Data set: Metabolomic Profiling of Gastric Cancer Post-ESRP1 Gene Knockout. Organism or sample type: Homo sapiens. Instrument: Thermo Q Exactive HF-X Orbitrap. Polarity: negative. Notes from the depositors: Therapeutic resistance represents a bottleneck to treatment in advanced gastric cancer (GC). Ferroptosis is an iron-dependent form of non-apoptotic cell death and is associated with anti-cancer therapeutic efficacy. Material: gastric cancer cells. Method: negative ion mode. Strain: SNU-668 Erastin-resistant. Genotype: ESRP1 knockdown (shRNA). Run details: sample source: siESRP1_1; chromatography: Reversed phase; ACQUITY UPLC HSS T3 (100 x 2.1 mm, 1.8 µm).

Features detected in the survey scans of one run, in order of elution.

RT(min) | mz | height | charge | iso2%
7.32 | 235.9243 | 1.0e6 | - | -
7.32 | 323.9290 | 8.9e5 | - | -
7.32 | 224.8262 | 6.6e5 | - | -
7.32 | 121.9493 | 4.8e5 | - | -
7.33 | 213.9504 | 2.3e6 | - | -
7.33 | 212.9431 | 2.1e6 | - | -
7.33 | 163.9555 | 1.8e6 | - | -
7.33 | 318.7039 | 1.8e6 | - | -
7.33 | 316.7069 | 1.6e6 | - | -
7.33 | 319.8179 | 1.5e6 | - | -
7.33 | 794.5458 | 1.5e6 | - | -
7.33 | 327.8500 | 1.2e6 | - | -
7.34 | 216.9367 | 2.7e6 | - | -
7.34 | 151.8732 | 2.3e6 | - | -
7.34 | 203.7986 | 2.3e6 | - | -
7.34 | 330.8904 | 2.3e6 | - | -
7.34 | 170.8472 | 1.8e6 | - | -
7.34 | 178.8332 | 1.3e6 | - | -
7.34 | 329.8468 | 1.2e6 | - | -
7.34 | 184.8677 | 1.1e6 | - | -
7.34 | 301.8301 | 9.7e5 | - | -
7.34 | 168.9369 | 8.8e5 | - | -
7.34 | 260.7674 | 7.4e5 | - | -
7.35 | 208.9049 | 3.4e6 | - | -
7.35 | 96.9272 | 2.6e6 | - | -
7.35 | 304.8251 | 2.4e6 | - | -
7.35 | 290.8022 | 2.1e6 | - | -
7.35 | 322.7993 | 1.5e6 | - | -
7.35 | 256.8353 | 1.4e6 | - | -
7.35 | 222.8817 | 1.2e6 | - | -
7.35 | 257.8335 | 3.1e6 | - | -
7.35 | 135.8938 | 3.0e6 | - | -
7.35 | 399.7910 | 2.9e6 | - | -
7.35 | 337.8162 | 2.5e6 | - | -
7.35 | 354.8061 | 2.5e6 | - | -
7.35 | 183.9266 | 2.5e6 | - | -
7.35 | 184.9717 | 2.1e6 | - | -
7.35 | 356.8036 | 2.1e6 | - | -
7.35 | 335.8191 | 2.1e6 | - | -
7.35 | 397.7942 | 1.8e6 | - | -
7.35 | 136.9364 | 1.4e6 | - | -
7.35 | 140.9471 | 1.3e6 | - | -
7.35 | 166.8324 | 1.2e6 | - | -
7.35 | 156.9075 | 1.2e6 | - | -
7.35 | 333.7792 | 1.0e6 | - | -
7.36 | 388.7189 | 3.3e6 | 1 | -
7.36 | 201.8578 | 3.2e6 | - | -
7.36 | 302.8280 | 3.0e6 | - | -
7.36 | 433.7153 | 2.6e6 | - | -
7.36 | 351.7562 | 2.3e6 | - | -
7.36 | 184.8797 | 2.1e6 | - | -
7.36 | 272.7562 | 2.0e6 | - | -
7.36 | 339.8132 | 1.8e6 | - | -
7.36 | 401.7882 | 1.6e6 | - | -
7.36 | 280.7732 | 1.5e6 | - | -
7.36 | 398.7475 | 1.4e6 | - | -
7.36 | 412.7244 | 1.2e6 | - | -
7.36 | 352.8091 | 1.0e6 | - | -
7.36 | 80.1435 | 8.1e5 | - | -
7.36 | 510.6679 | 8.0e5 | - | -
7.37 | 428.6773 | 3.6e6 | 1 | -
7.37 | 292.7992 | 3.5e6 | - | -
7.37 | 295.7806 | 3.4e6 | - | -
7.37 | 270.7590 | 3.4e6 | - | -
7.37 | 414.7487 | 2.1e6 | - | -
7.37 | 157.8703 | 2.1e6 | - | -
7.37 | 490.6104 | 2.1e6 | - | -
7.37 | 415.6551 | 1.8e6 | - | -
7.37 | 438.7066 | 1.8e6 | - | -
7.37 | 140.8859 | 1.7e6 | - | -
7.37 | 296.7933 | 1.6e6 | - | -
7.37 | 402.6952 | 1.5e6 | - | -
7.37 | 453.6990 | 1.3e6 | - | -
7.37 | 303.0954 | 1.2e6 | - | -
7.37 | 232.8110 | 1.2e6 | - | -
7.37 | 284.8417 | 1.1e6 | - | -
7.37 | 293.7836 | 1.0e6 | - | -
7.37 | 185.9231 | 9.5e5 | - | -
7.37 | 80.0647 | 9.4e5 | - | -
7.37 | 511.6680 | 7.5e5 | - | -
7.38 | 331.7814 | 3.7e6 | - | -
7.38 | 282.7705 | 3.6e6 | - | -
7.38 | 114.9193 | 3.6e6 | - | -
7.38 | 376.7663 | 3.6e6 | - | -
7.38 | 423.6867 | 3.3e6 | - | -
7.38 | 294.7963 | 3.1e6 | - | -
7.38 | 355.7822 | 3.0e6 | - | -
7.38 | 130.8604 | 3.0e6 | - | -
7.38 | 155.8740 | 2.8e6 | - | -
7.38 | 309.8009 | 2.7e6 | - | -
7.38 | 492.6079 | 2.4e6 | 1 | 67
7.38 | 339.7928 | 2.2e6 | - | -
7.38 | 308.7573 | 2.2e6 | - | -
7.38 | 266.7643 | 2.1e6 | - | -
7.38 | 397.6888 | 2.0e6 | - | -
7.38 | 157.9144 | 1.9e6 | - | -
7.38 | 297.7779 | 1.7e6 | - | -
7.38 | 472.6444 | 1.6e6 | - | -
7.38 | 466.6594 | 1.6e6 | - | -
7.38 | 156.9665 | 1.5e6 | - | -
7.38 | 203.8552 | 1.4e6 | - | -
7.38 | 430.7170 | 1.3e6 | - | -
7.38 | 433.7352 | 1.2e6 | - | -
7.38 | 378.7632 | 1.2e6 | - | -
7.38 | 163.8387 | 1.2e6 | - | -
7.38 | 233.8645 | 1.1e6 | - | -
7.38 | 236.9064 | 1.0e6 | - | -
7.38 | 404.6929 | 1.0e6 | - | -
7.38 | 423.7059 | 9.9e5 | - | -
7.38 | 358.7801 | 9.6e5 | - | -
7.38 | 398.6853 | 3.1e6 | - | -
7.38 | 394.6906 | 3.1e6 | - | -
7.38 | 284.7675 | 3.1e6 | - | -
7.38 | 344.7570 | 3.1e6 | - | -
7.38 | 414.6542 | 3.0e6 | - | -
7.38 | 427.6807 | 2.9e6 | - | -
7.38 | 208.8425 | 2.8e6 | - | -
7.38 | 412.6569 | 2.4e6 | - | -
7.38 | 418.6487 | 2.4e6 | - | -
7.38 | 386.7216 | 2.2e6 | - | -
7.38 | 308.7731 | 2.2e6 | - | -
7.38 | 395.6917 | 2.2e6 | - | -
7.38 | 315.7920 | 2.1e6 | - | -
7.38 | 500.6392 | 2.0e6 | - | -
7.38 | 410.7115 | 2.0e6 | - | -
7.38 | 378.6901 | 1.9e6 | - | -
7.38 | 417.6522 | 1.9e6 | - | -
7.38 | 390.7162 | 1.9e6 | - | -
7.38 | 399.6858 | 1.8e6 | - | -
7.38 | 326.7910 | 1.7e6 | - | -
7.38 | 418.7431 | 1.5e6 | - | -
7.38 | 431.7386 | 1.5e6 | - | -
7.38 | 451.7022 | 1.4e6 | - | -
7.38 | 474.6419 | 1.3e6 | - | -
7.38 | 396.7505 | 1.3e6 | - | -
7.38 | 491.6119 | 1.3e6 | - | -
7.38 | 353.7849 | 1.2e6 | - | -
7.38 | 236.7698 | 1.2e6 | - | -
7.38 | 392.6935 | 1.2e6 | - | -
7.38 | 253.7540 | 1.1e6 | - | -
7.39 | 436.7089 | 3.6e6 | - | -
7.39 | 130.9152 | 2.9e6 | - | -
7.39 | 400.6825 | 2.5e6 | - | -
7.39 | 405.7205 | 2.4e6 | - | -
7.39 | 357.7795 | 2.3e6 | - | -
7.39 | 307.7605 | 2.1e6 | - | -
7.39 | 157.9431 | 2.1e6 | - | -
7.39 | 226.8731 | 2.1e6 | - | -
7.39 | 430.6743 | 1.9e6 | - | -
7.39 | 113.9228 | 1.9e6 | - | -
7.39 | 420.6885 | 1.8e6 | - | -
7.39 | 140.9488 | 1.5e6 | - | -
7.39 | 280.7878 | 1.5e6 | - | -
7.39 | 136.8799 | 1.4e6 | - | -
7.39 | 353.7418 | 1.3e6 | - | -
7.39 | 421.7097 | 1.2e6 | - | -
7.39 | 464.6620 | 1.2e6 | - | -
7.39 | 303.0916 | 1.1e6 | - | -
7.40 | 204.8483 | 2.6e6 | - | -
7.40 | 407.7176 | 2.5e6 | - | -
7.40 | 435.7126 | 2.3e6 | - | -
7.40 | 416.7461 | 2.1e6 | - | -
7.40 | 130.8613 | 2.0e6 | - | -
7.40 | 130.9170 | 1.9e6 | - | -
7.40 | 502.6367 | 1.8e6 | - | -
7.40 | 140.8872 | 1.5e6 | - | -
7.40 | 504.6339 | 1.4e6 | - | -
7.40 | 376.6929 | 1.4e6 | - | -
7.40 | 380.6871 | 1.4e6 | - | -
7.40 | 184.9747 | 1.2e6 | - | -
7.40 | 214.8771 | 1.2e6 | - | -
7.41 | 336.7950 | 3.6e6 | - | -
7.41 | 157.8717 | 2.1e6 | - | -
7.41 | 157.9454 | 2.0e6 | - | -
7.41 | 437.7095 | 1.8e6 | - | -
7.41 | 138.8905 | 1.7e6 | - | -
7.41 | 216.8742 | 1.5e6 | - | -
7.41 | 323.8239 | 1.4e6 | - | -
7.41 | 121.9492 | 7.6e5 | - | -
7.42 | 318.8288 | 2.7e6 | - | -
7.42 | 319.8297 | 1.3e6 | - | -
7.42 | 375.8392 | 1.1e6 | - | -
7.42 | 303.0974 | 9.2e5 | - | -
7.42 | 218.8713 | 8.3e5 | - | -
7.42 | 461.8049 | 3.5e6 | - | -
7.42 | 455.7702 | 3.5e6 | - | -
7.42 | 296.9102 | 3.3e6 | 1 | -
7.42 | 568.7496 | 3.2e6 | 1 | 45
7.42 | 566.7526 | 2.9e6 | - | -
7.42 | 457.7677 | 2.5e6 | - | -
7.42 | 451.7758 | 2.4e6 | - | -
7.42 | 567.7529 | 2.4e6 | - | -
7.42 | 362.8440 | 2.3e6 | - | -
7.42 | 330.8548 | 2.0e6 | - | -
7.42 | 383.8716 | 1.6e6 | - | -
7.42 | 458.7645 | 1.5e6 | - | -
7.42 | 169.9337 | 1.3e6 | - | -
7.42 | 332.8523 | 1.3e6 | - | -
7.42 | 489.8201 | 1.2e6 | - | -
7.42 | 672.7012 | 1.1e6 | - | -
